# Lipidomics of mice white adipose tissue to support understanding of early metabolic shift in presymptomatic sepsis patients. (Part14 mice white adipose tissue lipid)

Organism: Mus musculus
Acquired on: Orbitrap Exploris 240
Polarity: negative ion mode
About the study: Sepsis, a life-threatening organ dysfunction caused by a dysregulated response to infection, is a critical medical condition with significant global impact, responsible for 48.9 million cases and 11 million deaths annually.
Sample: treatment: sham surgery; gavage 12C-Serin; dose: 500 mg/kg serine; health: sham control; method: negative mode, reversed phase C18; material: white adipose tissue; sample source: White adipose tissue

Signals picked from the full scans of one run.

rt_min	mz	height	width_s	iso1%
1.70	695.948	8.5e5	4	40
1.70	683.921	8.5e5	5	43
1.70	681.924	6.4e5	5	56
1.70	712.010	5.1e5	4	54
1.70	716.034	3.5e5	3	52
1.70	564.344	2.8e5	3	36
1.72	547.092	1.3e6	3	36
1.72	431.123	1.1e6	3	36
1.72	566.017	7.9e5	4	38
1.72	555.988	7.3e5	3	37
1.72	477.129	3.4e5	4	46
1.73	637.053	1.6e6	7	46
1.73	649.943	3.2e5	7	41
1.74	533.041	1.2e6	4	40
1.74	645.948	8.8e5	7	53
1.74	551.965	5.8e5	4	43
1.74	541.936	4.6e5	3	34
1.74	561.994	3.4e5	4	34
1.78	587.978	2.5e6	8	42
1.79	585.981	2.8e6	8	-
1.79	606.038	2.7e6	7	50
1.79	210.950	6.7e5	29	-
1.80	481.969	1.8e6	5	30
1.80	256.955	5.2e5	29	-
1.80	541.980	4.4e5	5	37
1.80	506.050	3.8e5	5	30
1.82	491.998	3.0e6	5	35
1.82	502.027	2.5e6	5	30
1.82	445.078	8.5e5	5	30
1.82	440.027	4.1e5	4	40
1.82	516.079	4.0e5	5	50
1.82	552.009	3.3e5	5	55
1.83	371.066	1.5e6	8	27
1.83	581.994	4.5e5	5	38
1.83	485.963	3.9e5	5	24
1.83	594.014	3.8e5	8	-
1.83	473.938	3.2e5	5	25
1.84	655.060	1.0e6	5	55
1.84	661.979	9.9e5	4	55
1.84	673.984	8.9e5	5	52
1.84	449.043	8.2e5	6	42
1.84	665.953	5.7e5	5	47
1.84	563.069	4.4e5	7	40
1.84	203.087	3.3e5	9	-
1.84	568.088	2.9e5	6	-
1.84	684.013	2.9e5	5	54
1.85	700.021	8.0e5	5	59
1.85	710.049	6.3e5	7	53
1.85	672.008	5.6e5	3	43
1.86	636.031	2.3e6	9	41
1.86	573.091	7.8e5	5	43
1.86	663.958	4.3e5	4	50
1.86	600.109	4.3e5	5	40
1.86	682.037	2.7e5	4	55
1.87	357.013	2.1e6	5	25
1.87	651.108	1.2e6	5	54
1.87	653.080	6.7e5	5	51
1.87	519.103	4.0e5	5	40
1.87	493.069	3.3e5	4	37
1.88	300.026	1.1e6	3	-
1.88	438.059	8.7e5	3	23
1.88	301.023	6.5e5	3	15
1.88	521.082	6.2e5	6	55
1.88	235.926	3.0e5	30	-
1.89	666.005	1.7e6	4	54
1.89	523.061	5.3e5	4	53
1.89	727.101	4.2e5	5	62
1.89	898.223	3.1e5	3	72
1.90	655.976	2.2e6	8	52
1.90	639.051	7.1e5	8	-
1.91	701.997	3.6e5	3	-
1.91	703.995	3.5e5	3	-
1.91	712.025	2.8e5	3	46
1.94	206.973	2.3e6	29	5
1.94	215.868	3.2e5	23	-
1.95	219.845	5.7e5	24	-
1.95	205.840	3.6e5	24	-
1.95	207.837	3.6e5	24	-
1.95	221.842	3.6e5	24	-
1.97	637.053	2.3e6	8	48
1.97	598.007	1.4e6	5	42
1.97	585.981	1.3e6	5	39
1.97	645.948	1.2e6	6	57
1.97	649.943	4.1e5	3	44
1.97	589.976	3.4e5	5	-
1.98	1052.168	7.3e5	3	-
1.98	557.059	2.8e5	2	-
1.98	497.092	2.7e5	3	-
1.99	300.026	1.1e6	4	-
1.99	683.055	1.0e6	8	43
1.99	695.111	6.5e5	6	-
1.99	683.005	5.5e5	5	52
2.00	507.121	1.8e6	3	39
2.00	695.976	9.7e5	6	55
2.00	301.023	7.7e5	5	-
2.00	1146.237	7.1e5	6	41
2.00	625.105	6.7e5	8	43
2.00	701.085	6.2e5	10	64
2.00	234.761	3.1e5	13	-
2.00	625.031	3.0e5	7	-
